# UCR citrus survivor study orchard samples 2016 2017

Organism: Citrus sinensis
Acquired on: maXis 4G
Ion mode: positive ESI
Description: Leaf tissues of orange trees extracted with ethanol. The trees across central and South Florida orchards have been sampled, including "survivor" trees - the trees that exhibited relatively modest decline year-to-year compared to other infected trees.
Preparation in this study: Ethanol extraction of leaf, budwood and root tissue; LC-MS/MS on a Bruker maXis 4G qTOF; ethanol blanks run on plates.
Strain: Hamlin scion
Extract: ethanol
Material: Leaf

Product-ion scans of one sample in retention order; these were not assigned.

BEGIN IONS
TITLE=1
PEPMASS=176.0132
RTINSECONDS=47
84.956 266
102.014 390
125.004 406
131.072 375
134.984 375
138.952 328
147.038 344
150.017 390
156.962 999
158.003 609
170.964 344
176.010 562
END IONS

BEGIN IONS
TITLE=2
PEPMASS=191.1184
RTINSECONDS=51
84.959 63
90.977 54
121.964 70
125.964 82
125.977 57
131.071 89
138.979 63
139.089 92
142.977 67
143.998 79
144.962 51
148.079 327
159.009 73
160.075 917
161.076 60
166.984 111
167.970 63
168.981 57
169.030 79
178.814 146
191.116 999
END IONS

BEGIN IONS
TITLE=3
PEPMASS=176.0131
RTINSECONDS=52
91.038 635
106.992 500
114.970 953
125.000 545
137.028 726
138.967 545
151.938 567
155.070 613
156.963 522
158.002 999
159.927 590
166.000 658
END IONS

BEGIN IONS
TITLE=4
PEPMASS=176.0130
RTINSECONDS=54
106.989 839
118.036 428
120.982 410
133.986 589
152.949 268
156.960 999
157.961 517
158.000 357
158.057 642
158.969 268
159.003 392
170.958 339
176.015 339
END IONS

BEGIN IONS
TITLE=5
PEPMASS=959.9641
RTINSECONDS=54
241.115 114
248.911 118
323.963 154
334.051 164
364.965 145
388.800 132
418.343 109
434.076 150
451.489 104
453.944 132
455.061 136
455.751 191
661.841 114
711.912 136
786.653 127
796.774 118
851.625 123
891.077 132
894.999 132
922.010 763
957.991 372
959.975 999
END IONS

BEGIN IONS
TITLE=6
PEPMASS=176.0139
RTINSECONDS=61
81.067 264
84.961 294
101.073 215
106.988 294
117.032 206
124.990 294
142.016 255
145.010 294
148.974 235
156.964 804
157.032 245
158.000 656
160.987 206
161.014 323
173.990 274
176.015 999
END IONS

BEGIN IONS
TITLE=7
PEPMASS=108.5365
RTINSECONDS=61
86.961 812
87.004 968
96.010 999
104.907 593
END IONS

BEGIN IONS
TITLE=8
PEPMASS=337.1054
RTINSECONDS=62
83.046 59
85.026 101
156.039 71
158.115 44
162.959 71
178.080 69
179.145 46
180.062 59
206.038 71
209.968 65
223.984 57
238.999 46
263.058 52
270.899 46
273.732 59
300.010 71
312.022 48
312.915 52
314.930 73
323.179 55
335.137 46
337.106 999
END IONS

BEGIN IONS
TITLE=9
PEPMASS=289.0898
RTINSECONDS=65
83.051 116
90.978 96
138.089 132
143.034 88
143.116 116
151.020 136
170.012 96
175.036 104
187.041 140
188.038 84
193.003 88
215.164 116
227.966 132
243.046 208
243.102 84
246.934 120
251.065 84
265.026 100
269.251 132
271.803 96
287.108 168
289.087 999
END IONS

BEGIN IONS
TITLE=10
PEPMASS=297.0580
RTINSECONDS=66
83.045 72
105.035 61
111.041 64
115.025 61
143.004 85
160.076 59
184.972 53
203.023 69
203.173 61
222.012 59
223.052 51
224.064 72
235.995 61
236.834 67
237.042 107
238.037 67
241.059 64
251.987 61
273.923 59
279.160 61
290.952 99
297.059 999
END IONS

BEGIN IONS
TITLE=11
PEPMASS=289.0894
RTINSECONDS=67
87.026 103
98.974 158
105.032 118
122.030 221
143.048 95
143.120 111
169.930 103
195.016 154
196.028 126
197.033 99
213.160 99
220.952 107
229.093 166
243.048 276
251.070 154
261.931 99
271.086 138
273.241 126
277.059 158
285.013 466
287.138 130
289.090 999
END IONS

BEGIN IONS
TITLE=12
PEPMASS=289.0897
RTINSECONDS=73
96.041 106
105.035 122
120.086 94
127.037 122
158.995 90
159.045 94
192.068 110
199.074 142
209.954 126
213.046 114
224.071 114
228.033 110
229.079 134
229.101 98
231.092 102
247.040 94
259.048 114
267.001 244
267.069 110
273.093 94
285.014 153
289.089 999
END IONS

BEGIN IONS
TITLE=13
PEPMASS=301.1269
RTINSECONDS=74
141.090 41
145.058 58
146.038 40
155.033 41
165.046 44
166.049 43
185.955 49
200.958 44
205.083 47
210.075 43
212.094 52
214.919 49
216.090 61
218.035 56
221.076 91
224.019 44
229.091 43
255.013 56
262.052 50
275.107 44
281.096 56
301.125 999
END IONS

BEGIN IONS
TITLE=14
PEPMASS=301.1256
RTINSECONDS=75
99.043 84
116.060 88
121.021 95
123.048 84
124.036 84
135.047 121
161.058 88
163.076 99
167.140 77
204.005 118
205.073 95
206.074 246
209.023 84
220.064 99
235.043 99
255.920 132
256.047 77
259.095 257
271.931 147
278.081 118
292.133 81
301.127 999
END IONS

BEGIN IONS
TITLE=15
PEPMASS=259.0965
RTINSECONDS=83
83.049 51
105.037 67
147.047 51
161.060 94
173.058 67
189.052 202
194.086 59
200.186 63
201.054 157
202.069 55
203.067 53
205.022 78
205.045 78
206.058 76
217.042 80
224.089 69
227.074 96
229.053 241
234.948 116
236.809 61
243.102 159
259.097 999
END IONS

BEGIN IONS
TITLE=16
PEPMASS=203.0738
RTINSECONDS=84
104.010 100
116.987 100
125.002 115
129.021 76
137.033 171
144.066 103
147.115 171
155.034 88
157.052 358
169.042 72
171.010 115
176.014 88
176.969 76
177.014 103
179.016 64
179.052 103
187.098 88
188.071 115
191.023 115
191.057 999
192.044 163
193.025 259
END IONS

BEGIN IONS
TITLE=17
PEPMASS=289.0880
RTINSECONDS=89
114.964 137
124.990 117
127.048 133
161.059 137
168.013 162
170.038 112
175.042 150
176.047 133
177.016 121
193.009 187
196.046 117
205.191 142
211.010 200
227.091 187
236.089 196
251.066 150
257.145 117
267.004 658
270.043 191
285.017 724
286.013 162
289.089 999
END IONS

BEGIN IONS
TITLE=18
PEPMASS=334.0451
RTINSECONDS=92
77.037 47
105.033 999
106.035 46
123.045 36
149.057 142
153.063 24
158.997 46
161.006 27
165.040 29
172.129 32
177.006 76
193.001 36
197.016 52
211.022 27
220.996 27
239.015 59
267.001 68
285.011 26
297.031 34
297.064 178
298.064 50
332.095 27
END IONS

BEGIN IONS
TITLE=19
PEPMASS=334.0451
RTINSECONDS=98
95.049 60
105.033 999
106.035 34
123.046 69
129.020 53
147.032 40
149.062 110
173.130 37
193.000 35
193.039 39
195.067 54
239.020 40
248.991 65
267.005 78
279.050 117
280.055 47
297.060 380
309.025 40
315.074 70
319.046 43
327.043 44
332.101 35
END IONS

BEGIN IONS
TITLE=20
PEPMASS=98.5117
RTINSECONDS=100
95.994 90
96.009 270
98.512 999
END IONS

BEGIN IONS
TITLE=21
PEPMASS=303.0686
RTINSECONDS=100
83.084 139
119.088 130
121.064 109
137.057 180
140.991 126
147.033 109
170.902 105
174.973 97
177.010 218
177.053 122
182.080 130
222.050 126
245.906 118
259.108 101
272.104 139
281.093 113
281.113 105
283.199 189
289.073 180
290.102 109
291.071 147
303.068 999
END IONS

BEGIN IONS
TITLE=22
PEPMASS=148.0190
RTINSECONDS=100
85.048 152
91.054 206
119.049 880
121.970 282
124.017 293
128.950 250
130.006 228
131.999 250
146.023 315
148.018 999
END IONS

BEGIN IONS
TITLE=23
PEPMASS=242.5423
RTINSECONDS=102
83.048 592
86.099 555
93.062 481
97.064 481
110.066 481
121.099 592
135.945 481
136.072 537
145.057 537
158.996 481
161.012 666
177.010 999
177.057 833
187.087 666
188.023 721
201.026 611
208.072 518
212.082 611
215.064 481
219.058 481
224.065 980
231.098 851
END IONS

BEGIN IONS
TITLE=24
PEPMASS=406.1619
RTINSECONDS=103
116.019 28
117.034 54
137.047 21
145.029 150
149.064 35
162.021 33
174.096 45
177.023 33
177.054 999
178.058 34
199.036 78
233.024 126
259.111 108
269.032 26
277.125 43
331.133 34
365.961 21
376.105 23
404.203 22
406.164 163
END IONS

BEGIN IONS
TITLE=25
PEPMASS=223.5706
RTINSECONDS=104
83.955 71
102.969 57
140.021 69
160.034 91
161.015 115
169.044 212
173.136 106
177.004 141
177.053 150
178.050 579
180.050 93
185.015 60
189.010 126
189.055 130
191.059 75
194.054 64
203.055 73
212.063 999
217.039 86
219.016 124
221.042 84
221.069 413
END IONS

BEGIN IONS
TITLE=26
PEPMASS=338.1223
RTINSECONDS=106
134.056 32
145.051 34
176.070 999
177.073 148
178.076 22
295.069 28
312.927 23
338.118 39
END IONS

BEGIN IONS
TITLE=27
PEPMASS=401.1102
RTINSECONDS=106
107.084 62
135.117 87
145.028 247
149.059 68
163.077 72
175.115 66
177.055 999
183.107 62
198.964 60
204.078 98
219.175 59
231.053 83
242.064 62
242.105 64
261.935 70
295.064 62
336.129 62
339.255 70
340.086 59
399.130 64
399.166 119
399.315 62
END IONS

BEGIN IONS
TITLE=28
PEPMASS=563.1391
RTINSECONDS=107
99.005 160
101.021 84
119.036 91
177.053 132
191.072 78
201.163 67
245.027 265
271.058 67
278.055 67
283.061 87
291.034 999
292.041 283
293.038 75
293.080 76
307.095 71
313.066 140
325.101 114
337.100 169
371.115 126
381.836 157
433.114 173
561.189 134
END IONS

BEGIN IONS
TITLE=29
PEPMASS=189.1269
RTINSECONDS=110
97.967 62
119.088 75
121.091 121
125.091 65
133.061 85
145.097 115
147.114 197
150.082 62
156.093 72
159.974 69
161.093 62
161.131 72
171.119 118
174.106 115
189.131 999
END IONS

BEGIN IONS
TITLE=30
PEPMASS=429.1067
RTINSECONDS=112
85.029 57
207.056 74
235.098 100
241.037 51
253.111 312
271.122 717
272.125 83
279.093 79
297.100 432
298.106 83
313.129 58
315.112 999
316.115 130
317.116 51
325.106 80
333.120 107
339.111 62
357.125 111
389.140 57
401.122 100
427.192 144
429.108 151
END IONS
